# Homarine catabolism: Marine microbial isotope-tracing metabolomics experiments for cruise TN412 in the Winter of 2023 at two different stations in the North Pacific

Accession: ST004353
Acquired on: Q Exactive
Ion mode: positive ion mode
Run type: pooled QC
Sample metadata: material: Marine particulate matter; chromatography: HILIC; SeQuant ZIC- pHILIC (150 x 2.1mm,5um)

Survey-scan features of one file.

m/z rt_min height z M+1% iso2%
140.082 3.47 1.4e5 - - -
126.066 3.47 8.7e4 - - -
137.082 3.47 8.6e4 - - -
117.066 3.47 8.2e4 - - -
72.045 3.47 4.1e4 - - -
152.082 3.47 4.0e4 - - -
88.051 3.47 3.9e4 - - -
100.051 3.47 3.7e4 - - -
474.201 3.48 3.0e4 - - -
91.042 3.50 3.8e4 - - -
249.133 3.51 1.1e5 - - -
112.051 3.51 5.1e4 - - -
267.144 3.53 2.4e5 1 20 -
233.150 3.53 4.7e4 - - -
362.093 3.53 3.6e4 - - -
99.044 3.54 5.6e4 - - -
226.180 3.54 3.7e4 - - -
239.149 3.54 3.1e4 - - -
122.097 3.56 3.9e4 - - -
113.109 3.57 2.1e5 1 12 -
289.126 3.57 8.0e4 - - -
164.136 3.57 3.7e4 - - -
156.063 3.59 7.2e4 - - -
318.028 3.59 4.1e4 - - -
313.143 3.59 3.6e4 - - -
329.280 3.59 3.4e4 - - -
340.041 3.59 3.1e4 - - -
116.071 3.60 1.4e5 - - -
106.087 3.62 1.9e5 - - -
203.139 3.62 6.2e4 - - -
105.045 3.62 5.0e4 - - -
112.420 3.62 4.9e4 - - -
822.793 3.62 3.7e4 - - -
112.050 3.63 3.6e4 - - -
216.095 3.63 3.4e4 - - -
98.060 3.65 3.2e4 - - -
113.110 3.66 2.1e5 - - -
313.996 3.68 8.8e4 - - -
104.009 3.68 3.5e4 - - -
60.057 3.68 3.1e4 - - -
292.014 3.70 1.3e5 - - -
160.097 3.70 7.1e4 - - -
335.978 3.70 6.7e4 - - -
139.018 3.70 3.2e4 - - -
158.081 3.70 3.2e4 - - -
115.123 3.71 3.7e4 - - -
251.985 3.76 6.1e4 - - -
340.348 3.76 3.6e4 - - -
253.106 3.76 3.4e4 - - -
115.076 3.77 3.0e4 - - -
141.113 3.77 3.0e4 - - -
294.952 3.79 2.0e5 - - -
239.149 3.79 3.0e4 - - -
315.301 3.79 3.0e4 - - -
128.082 3.82 3.7e4 - - -
230.140 3.82 3.3e4 - - -
246.037 3.83 4.2e4 - - -
178.072 3.83 4.2e4 - - -
169.980 3.85 4.2e4 - - -
113.110 3.86 2.2e5 - - -
139.123 3.86 3.9e4 - - -
392.287 3.86 3.5e4 - - -
171.138 3.86 3.5e4 - - -
127.112 3.86 3.0e4 - - -
112.051 3.89 4.5e4 - - -
200.054 3.89 3.0e4 - - -
98.985 3.91 3.7e4 - - -
402.016 3.92 3.9e4 - - -
136.062 3.94 2.2e5 - - -
172.097 3.94 5.7e4 - - -
155.034 3.94 4.3e4 - - -
420.145 3.94 3.3e4 - - -
217.089 4.00 3.4e4 - - -
222.099 4.02 3.0e4 - - -
189.123 4.03 7.6e4 - - -
112.420 4.03 4.8e4 - - -
85.077 4.06 1.9e5 - - -
216.171 4.08 7.3e4 - - -
112.050 4.08 4.6e4 - - -
147.959 4.08 3.1e4 - - -
424.263 4.08 3.0e4 - - -
159.063 4.09 1.3e5 - - -
155.118 4.09 6.3e4 - - -
202.216 4.09 3.7e4 - - -
93.045 4.11 7.4e4 - - -
362.093 4.11 3.3e4 - - -
676.811 4.11 3.2e4 - - -
128.071 4.11 3.2e4 - - -
161.128 4.12 2.0e5 - - -
101.060 4.12 3.9e4 - - -
384.358 4.12 3.6e4 - - -
226.904 4.12 3.3e4 - - -
142.123 4.17 6.0e4 - - -
87.056 4.19 1.7e5 - - -
102.067 4.19 1.5e5 - - -
89.071 4.19 1.2e5 - - -
128.082 4.19 1.0e5 - - -
117.066 4.19 9.4e4 - - -
137.081 4.19 8.7e4 - - -
114.066 4.19 8.3e4 - - -
99.092 4.19 4.7e4 - - -
167.093 4.19 3.7e4 - - -
126.092 4.19 3.7e4 - - -
72.045 4.19 3.6e4 - - -
106.972 4.19 3.4e4 - - -
139.018 4.19 3.3e4 - - -
145.097 4.19 3.1e4 - - -
114.128 4.22 3.6e4 - - -
60.057 4.22 3.2e4 - - -
127.050 4.23 4.0e4 - - -
141.102 4.23 3.5e4 - - -
118.123 4.25 4.6e4 - - -
315.301 4.25 4.2e4 - - -
169.980 4.25 4.1e4 - - -
402.015 4.25 3.2e4 - - -
120.066 4.25 3.0e4 - - -
113.109 4.26 2.1e5 - - -
170.118 4.26 7.0e4 - - -
112.051 4.26 5.9e4 - - -
188.128 4.26 5.7e4 - - -
93.041 4.28 7.8e4 - - -
212.074 4.28 5.2e4 - - -
65.027 4.28 3.0e4 - - -
114.119 4.29 1.8e5 - - -
274.098 4.29 3.0e4 - - -
112.051 4.31 5.8e4 - - -
112.420 4.31 4.7e4 - - -
442.901 4.31 3.8e4 - - -
99.044 4.31 3.6e4 - - -
424.263 4.31 3.3e4 - - -
102.055 4.31 3.1e4 - - -
359.888 4.31 3.0e4 - - -
144.138 4.32 7.6e4 - - -
223.118 4.32 3.4e4 - - -
335.157 4.32 3.3e4 - - -
276.914 4.32 3.1e4 - - -
236.922 4.34 3.6e4 - - -
484.899 4.35 3.1e4 - - -
90.092 4.37 1.1e5 - - -
122.071 4.38 2.5e5 - - -
97.076 4.38 2.4e5 - - -
113.109 4.38 2.1e5 - - -
140.082 4.38 1.7e5 - - -
151.097 4.38 1.5e5 - - -
126.066 4.38 9.0e4 - - -
111.056 4.38 8.9e4 - - -
154.097 4.38 8.2e4 - - -
163.098 4.38 8.1e4 - - -
138.066 4.38 8.0e4 - - -
179.093 4.38 7.6e4 - - -
96.056 4.38 5.0e4 - - -
226.129 4.38 4.1e4 - - -
98.060 4.38 4.0e4 - - -
139.123 4.40 3.4e4 - - -
592.828 4.40 3.0e4 - - -
150.027 4.42 3.4e4 - - -
112.420 4.43 5.0e4 - - -
141.113 4.45 3.2e4 - - -
125.036 4.46 6.2e4 - - -
158.081 4.46 3.3e4 - - -
80.050 4.49 1.0e5 - - -
112.051 4.49 7.9e4 - - -
194.067 4.49 3.7e4 - - -
110.072 4.51 2.9e5 - - -
137.082 4.51 2.3e5 - - -
151.098 4.51 1.9e5 - - -
140.082 4.51 1.8e5 - - -
136.087 4.51 1.5e5 - - -
154.097 4.51 1.2e5 - - -
179.093 4.51 1.0e5 - - -
149.082 4.51 9.6e4 - - -
108.056 4.51 8.5e4 - - -
163.098 4.51 8.4e4 - - -
109.076 4.51 8.2e4 - - -
148.087 4.51 6.8e4 - - -
175.098 4.51 6.8e4 - - -
152.082 4.51 6.4e4 - - -
138.103 4.51 4.8e4 - - -
204.123 4.51 4.5e4 - - -
153.077 4.51 3.9e4 - - -
152.047 4.52 3.7e4 - - -
125.090 4.52 3.1e4 - - -
275.175 4.52 3.0e4 - - -
101.071 4.54 2.8e5 - - -
94.046 4.54 1.7e5 - - -
115.087 4.54 7.5e4 - - -
100.051 4.54 6.3e4 - - -
114.066 4.54 5.0e4 - - -
122.006 4.54 3.7e4 - - -
268.139 4.54 3.4e4 - - -
146.092 4.54 3.3e4 - - -
195.088 4.54 3.1e4 - - -
143.082 4.54 3.0e4 - - -
112.051 4.55 7.0e4 - - -
226.936 4.55 4.5e4 - - -
109.102 4.55 3.8e4 - - -
139.018 4.55 3.6e4 - - -
163.075 4.55 3.3e4 - - -
159.030 4.55 3.1e4 - - -
384.358 4.57 3.2e4 - - -
102.067 4.58 8.7e4 - - -
112.420 4.58 5.1e4 - - -
141.051 4.58 3.4e4 - - -
115.123 4.60 3.2e4 - - -
171.138 4.61 3.2e4 - - -
137.069 4.63 5.7e4 - - -
67.042 4.63 3.2e4 - - -
282.030 4.63 3.1e4 - - -
99.092 4.63 3.0e4 - - -
112.175 4.66 6.0e4 - - -
131.057 4.68 5.7e4 - - -
112.420 4.68 5.1e4 - - -
246.243 4.68 3.8e4 - - -
106.065 4.68 3.7e4 - - -
474.200 4.69 3.6e4 - - -
685.829 4.71 3.2e4 - - -
112.051 4.72 7.4e4 - - -
273.094 4.74 2.2e5 - - -
315.300 4.74 4.5e4 - - -
97.040 4.74 4.0e4 - - -
339.345 4.75 2.9e5 - - -
172.097 4.75 3.5e4 - - -
85.077 4.77 2.9e5 - - -
113.110 4.77 2.2e5 - - -
103.087 4.77 1.8e5 - - -
90.092 4.77 9.2e4 - - -
314.902 4.77 3.7e4 - - -
139.123 4.77 3.3e4 - - -
239.149 4.77 3.2e4 - - -
402.015 4.77 3.1e4 - - -
279.159 4.78 4.3e4 - - -
216.060 4.78 3.6e4 - - -
141.113 4.80 3.9e4 - - -
148.097 4.80 3.3e4 - - -
126.092 4.81 4.2e4 - - -
442.901 4.81 3.2e4 - - -
112.062 4.83 5.3e4 - - -
217.107 4.83 3.7e4 - - -
366.373 4.83 3.4e4 - - -
112.420 4.84 5.8e4 - - -
199.169 4.84 3.9e4 - - -
424.263 4.87 3.9e4 - - -
163.075 4.87 3.8e4 - - -
158.154 4.87 3.4e4 - - -
224.095 4.89 7.0e4 - - -
219.134 4.89 3.9e4 - - -
98.985 4.89 3.5e4 - - -
152.047 4.89 3.5e4 - - -
127.033 4.92 9.6e4 - - -
110.072 4.94 2.5e5 - - -
87.056 4.94 2.4e5 - - -
84.056 4.94 2.3e5 - - -
85.077 4.94 2.1e5 - - -
113.071 4.94 2.0e5 - - -
102.067 4.94 2.0e5 - - -
103.087 4.94 1.9e5 - - -
151.097 4.94 1.9e5 - - -
115.087 4.94 1.7e5 - - -
128.082 4.94 1.6e5 - - -
136.087 4.94 1.4e5 - - -
89.071 4.94 1.4e5 - - -
127.087 4.94 1.3e5 - - -
117.066 4.94 1.3e5 - - -
139.098 4.94 1.2e5 - - -
99.092 4.94 9.2e4 - - -
114.066 4.94 9.0e4 - - -
138.066 4.94 8.0e4 - - -
129.102 4.94 6.4e4 - - -
149.082 4.94 6.3e4 - - -
236.113 4.94 6.2e4 - - -
117.102 4.94 5.4e4 - - -
154.053 4.94 5.3e4 - - -
226.128 4.94 4.7e4 - - -
111.067 4.94 4.5e4 - - -
157.097 4.94 3.5e4 - - -
96.056 4.94 3.3e4 - - -
115.123 4.94 3.3e4 - - -
122.097 4.95 3.6e4 - - -
177.033 4.97 4.3e4 - - -
142.123 4.97 3.2e4 - - -
112.200 5.00 3.8e4 - - -
335.158 5.00 3.3e4 - - -
112.051 5.01 4.9e4 - - -
420.145 5.01 3.6e4 - - -
96.081 5.03 8.8e4 - - -
258.170 5.03 8.6e4 - - -
329.280 5.03 3.5e4 - - -
171.138 5.04 3.4e4 - - -
188.027 5.04 3.2e4 - - -
209.102 5.06 1.0e5 - - -
170.081 5.06 3.1e4 - - -
269.101 5.07 2.6e5 1 16 -
358.892 5.07 3.1e4 - - -
213.093 5.07 3.0e4 - - -
239.149 5.09 3.0e4 - - -
104.107 5.10 4.6e4 - - -
85.051 5.13 1.6e5 - - -
270.110 5.13 6.8e4 - - -
242.223 5.13 4.1e4 - - -
362.092 5.13 3.9e4 - - -
210.058 5.13 3.1e4 - - -
217.089 5.13 2.9e4 - - -
592.828 5.15 3.3e4 - - -
137.065 5.17 2.1e5 - - -
251.991 5.18 1.7e5 - - -
270.098 5.20 4.9e4 - - -
256.263 5.21 2.6e5 - - -
290.086 5.21 4.1e4 - - -
276.107 5.21 3.6e4 - - -
251.160 5.21 3.5e4 - - -
518.084 5.21 3.1e4 - - -
236.922 5.23 3.5e4 - - -
115.076 5.24 3.1e4 - - -
96.045 5.26 8.8e4 - - -
112.051 5.26 4.4e4 - - -
366.373 5.26 3.1e4 - - -
93.070 5.27 1.7e5 - - -
386.042 5.30 1.0e5 - - -
147.113 5.30 8.6e4 - - -
122.097 5.32 3.4e4 - - -
96.045 5.33 9.2e4 - - -
119.035 5.33 5.4e4 - - -
74.061 5.35 2.0e5 - - -
111.806 5.35 6.5e4 - - -
112.051 5.37 7.4e4 - - -
115.123 5.37 3.4e4 - - -
102.067 5.38 2.8e5 - - -
99.056 5.38 2.6e5 - - -
87.092 5.38 2.3e5 - - -
103.087 5.38 2.1e5 - - -
87.056 5.38 2.1e5 - - -
128.082 5.38 2.0e5 - - -
117.066 5.38 2.0e5 - - -
139.098 5.38 1.6e5 - - -
113.071 5.38 1.6e5 - - -
154.097 5.38 1.5e5 - - -
151.098 5.38 1.5e5 - - -
126.066 5.38 1.4e5 - - -
167.093 5.38 1.4e5 - - -
141.077 5.38 1.2e5 - - -
136.087 5.38 1.1e5 - - -
111.092 5.38 1.1e5 - - -
165.113 5.38 9.2e4 - - -
179.093 5.38 8.6e4 - - -
144.077 5.38 8.1e4 - - -
109.076 5.38 5.7e4 - - -
69.045 5.38 5.7e4 - - -
195.088 5.38 4.8e4 - - -
91.051 5.38 4.6e4 - - -
148.087 5.38 3.1e4 - - -
75.056 5.40 2.4e5 - - -
110.072 5.40 2.3e5 - - -
137.082 5.40 2.0e5 - - -
85.077 5.40 2.0e5 - - -
89.071 5.40 2.0e5 - - -
122.071 5.40 2.0e5 - - -
86.061 5.40 1.6e5 - - -
115.087 5.40 1.4e5 - - -
114.066 5.40 1.3e5 - - -
127.087 5.40 1.1e5 - - -
142.097 5.40 1.1e5 - - -
99.092 5.40 1.1e5 - - -
131.082 5.40 9.9e4 - - -
156.077 5.40 9.6e4 - - -
152.082 5.40 9.0e4 - - -
126.103 5.40 8.8e4 - - -
100.051 5.40 7.7e4 - - -
138.103 5.40 7.6e4 - - -
99.067 5.40 7.4e4 - - -
163.098 5.40 7.3e4 - - -
138.066 5.40 6.8e4 - - -
153.077 5.40 6.8e4 - - -
149.082 5.40 6.3e4 - - -
129.066 5.40 5.1e4 - - -
111.067 5.40 5.0e4 - - -
145.060 5.40 3.5e4 - - -
72.045 5.40 3.5e4 - - -
492.324 5.40 3.1e4 - - -
198.079 5.41 1.2e5 - - -
146.064 5.41 5.3e4 - - -
217.107 5.43 4.0e4 - - -
592.828 5.43 3.4e4 - - -
105.043 5.44 5.3e4 - - -
365.207 5.44 3.9e4 - - -
340.348 5.44 3.9e4 - - -
141.102 5.44 3.2e4 - - -
112.051 5.46 5.4e4 - - -
313.143 5.49 3.9e4 - - -
170.081 5.50 3.5e4 - - -
139.018 5.50 3.1e4 - - -
112.051 5.52 4.1e4 - - -
94.046 5.55 1.3e5 - - -
139.098 5.55 5.1e4 - - -
123.055 5.55 4.6e4 - - -
214.064 5.55 4.1e4 - - -
105.045 5.55 4.1e4 - - -
107.061 5.55 3.6e4 - - -
149.082 5.55 3.1e4 - - -
122.006 5.55 3.0e4 - - -
112.062 5.56 9.7e4 - - -
